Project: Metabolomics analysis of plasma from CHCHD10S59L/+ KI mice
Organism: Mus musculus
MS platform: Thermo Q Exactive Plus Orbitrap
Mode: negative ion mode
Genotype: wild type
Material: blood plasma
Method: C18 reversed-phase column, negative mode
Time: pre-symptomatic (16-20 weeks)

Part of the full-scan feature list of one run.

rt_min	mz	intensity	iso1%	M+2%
10.65	680.304	2.5e5	38	-
10.65	258.171	2.1e5	-	-
10.65	268.117	1.5e5	-	-
10.65	200.129	8.9e5	14	-
10.65	333.136	3.4e5	-	-
10.65	376.261	1.8e5	-	-
10.66	537.221	4.9e5	-	-
10.66	611.304	2.0e5	-	-
10.68	341.245	2.6e5	-	-
10.68	259.155	2.3e5	-	-
10.68	377.120	1.8e5	-	-
10.69	309.133	8.0e5	14	-
10.69	266.152	4.6e5	-	-
10.70	538.351	2.4e5	-	-
10.70	118.926	3.8e5	-	-
10.70	235.074	1.8e5	-	-
10.70	347.034	1.6e5	-	-
10.71	373.050	3.2e5	26	-
10.71	293.062	2.2e5	-	-
10.71	141.091	4.5e5	-	-
10.71	299.045	4.5e5	19	-
10.71	113.096	3.6e5	-	-
10.71	276.091	2.2e5	-	-
10.72	305.062	6.3e5	18	-
10.72	367.033	2.5e5	-	-
10.72	227.045	2.1e5	-	-
10.72	540.221	2.9e5	-	-
10.73	199.097	2.9e5	-	-
10.73	364.227	2.4e5	-	-
10.73	241.145	6.5e5	16	-
10.73	146.987	2.0e5	-	-
10.73	280.967	4.9e5	-	-
10.73	348.954	4.8e5	-	-
10.73	118.926	4.0e5	-	-
10.73	306.135	2.8e5	-	-
10.73	279.047	2.4e5	-	-
10.73	273.030	1.9e5	-	-
10.73	359.172	1.7e5	-	-
10.74	367.213	2.3e5	-	-
10.74	241.106	3.9e5	-	-
10.75	253.145	6.3e5	18	-
10.75	209.118	2.8e5	-	-
10.75	285.171	3.4e5	20	-
10.75	305.137	2.8e5	-	-
10.75	278.107	2.8e5	18	-
10.75	272.187	1.6e5	-	-
10.76	207.102	1.9e5	-	-
10.76	509.061	1.5e5	-	-
10.77	373.086	8.4e5	18	-
10.77	299.082	8.1e5	16	-
10.77	475.230	2.6e5	-	-
10.77	295.070	2.0e5	-	-
10.77	153.128	1.6e5	-	-
10.77	197.118	8.4e5	10	-
10.77	367.069	5.2e5	14	-
10.77	337.037	3.3e5	-	-
10.77	441.074	3.3e5	-	-
10.77	453.248	1.9e5	-	-
10.77	310.203	7.3e5	-	-
10.77	435.057	2.6e5	-	-
10.77	326.234	2.5e5	-	-
10.77	381.240	2.3e5	-	-
10.77	308.224	1.8e5	-	-
10.78	353.209	1.6e5	-	-
10.78	311.177	4.8e5	27	-
10.78	292.087	3.0e5	-	-
10.78	458.186	1.8e5	36	-
10.79	271.156	3.6e5	-	-
10.79	267.144	2.0e5	-	-
10.79	362.173	1.9e5	-	-
10.80	118.926	3.4e5	-	-
10.80	245.140	3.3e5	-	-
10.80	301.156	3.1e5	-	-
10.80	221.082	3.1e5	-	-
10.81	381.192	1.5e5	-	-
10.81	146.960	5.3e5	-	-
10.82	287.151	7.5e5	-	-
10.82	371.256	7.5e5	26	-
10.82	389.032	5.1e5	-	-
10.82	403.282	1.9e5	-	-
10.82	409.272	1.7e5	-	-
10.83	313.166	5.2e5	18	12
10.83	190.948	2.6e5	-	-
10.83	309.133	1.9e5	-	-
10.83	353.245	3.1e5	-	-
10.83	377.071	1.9e5	-	-
10.84	117.918	7.9e5	-	-
10.84	214.087	3.6e5	18	-
10.84	144.961	1.5e5	-	-
10.85	256.192	5.4e5	17	-
10.85	188.951	4.1e5	-	-
10.85	118.926	3.6e5	-	-
10.85	417.214	2.4e5	31	-
10.85	256.939	2.3e5	-	-
10.85	494.217	2.6e5	31	-
10.85	185.118	1.6e5	-	-
10.87	285.182	4.0e5	15	-
10.87	118.926	3.0e5	-	-
10.87	267.122	1.9e5	-	-
10.87	273.135	1.6e5	-	-
10.88	180.102	4.5e5	11	-
10.89	331.177	2.2e5	-	-
10.89	209.118	1.8e5	-	-
10.89	259.155	2.2e5	-	-
10.91	201.149	7.6e5	14	-
10.91	153.091	1.7e5	-	-
10.91	121.065	6.3e5	-	-
10.91	303.182	1.8e5	-	-
10.92	118.926	3.7e5	-	-
10.92	193.087	5.3e5	-	-
10.92	370.224	5.2e5	-	-
10.92	255.124	4.7e5	16	-
10.93	249.111	5.3e5	14	-
10.93	469.202	5.0e5	30	-
10.93	373.227	2.3e5	27	-
10.93	272.187	1.9e5	-	-
10.93	286.112	1.8e5	-	-
10.93	457.293	1.8e5	-	-
10.93	540.366	3.4e5	34	-
10.93	539.280	3.1e5	31	-
10.93	183.138	2.9e5	-	-
10.93	391.213	8.1e5	29	-
10.93	117.918	7.4e5	-	-
10.93	349.003	3.9e5	17	-
10.93	243.124	2.4e5	-	-
10.94	319.153	3.5e5	15	-
10.94	241.108	2.1e5	-	-
10.94	79.956	2.1e5	-	-
10.94	263.090	1.6e5	-	-
10.95	228.160	7.4e5	-	-
10.95	177.092	3.1e5	-	-
10.95	313.120	2.6e5	-	-
10.95	440.122	4.9e5	-	-
10.95	514.127	2.9e5	-	-
10.95	626.312	1.9e5	-	-
10.95	281.101	1.8e5	-	-
10.95	696.391	1.7e5	-	-
10.95	576.097	1.6e5	-	-
10.95	229.018	1.5e5	-	-
10.96	342.102	8.7e5	18	18
10.96	195.102	6.1e5	-	-
10.96	507.342	5.9e5	38	-
10.96	498.356	5.5e5	28	-
10.96	466.189	4.9e5	31	-
10.96	225.150	3.9e5	21	-
10.96	326.129	3.7e5	16	-
10.96	442.301	1.8e5	-	-
10.96	151.112	1.6e5	-	-
10.96	226.145	1.5e5	-	-
10.96	446.139	8.4e5	17	-
10.96	300.135	6.1e5	20	35
10.96	575.330	2.3e5	42	-
10.96	332.146	2.0e5	-	-
10.96	387.099	1.9e5	33	-
10.96	485.360	1.7e5	-	-
10.96	382.095	1.6e5	-	-
10.97	264.159	1.0e6	11	-
10.97	597.323	3.2e5	-	-
10.97	199.097	2.2e5	-	-
10.97	654.381	1.6e5	44	-
10.97	394.116	1.5e5	-	-
10.97	287.151	8.9e5	17	-
10.97	372.135	8.7e5	16	-
10.97	336.998	7.9e5	-	-
10.97	441.298	6.6e5	-	-
10.97	309.133	3.3e5	-	-
10.97	371.105	3.2e5	31	-
10.97	111.019	3.1e5	-	-
10.97	527.244	3.0e5	-	-
10.97	508.110	2.8e5	22	-
10.97	449.277	2.7e5	37	-
10.97	278.153	2.4e5	-	-
10.97	534.176	2.1e5	-	-
10.97	638.332	1.5e5	-	-
10.98	250.076	5.2e5	-	-
10.98	369.229	4.5e5	-	-
10.98	594.306	4.0e5	-	-
10.98	258.982	2.0e5	-	-
10.99	314.198	1.7e5	-	-
10.99	398.969	2.4e5	-	-
10.99	352.214	1.5e5	-	-
11.00	330.981	4.1e5	-	-
11.00	207.102	3.1e5	16	-
11.00	472.973	1.6e5	-	-
11.00	271.007	1.5e5	-	-
11.00	319.167	1.5e5	-	-
11.00	202.022	3.7e5	-	-
11.00	404.986	3.2e5	-	-
11.00	270.014	3.0e5	-	-
11.00	425.035	1.8e5	-	-
11.00	340.213	1.7e5	-	-
11.02	257.176	1.5e5	-	-
11.02	634.301	4.2e5	32	-
11.02	357.193	1.5e5	-	-
11.03	303.172	5.2e5	-	-
11.03	321.133	2.4e5	20	-
11.03	254.148	1.7e5	-	-
11.03	209.154	4.5e5	15	-
11.03	365.197	2.4e5	-	-
11.03	294.102	2.3e5	-	-
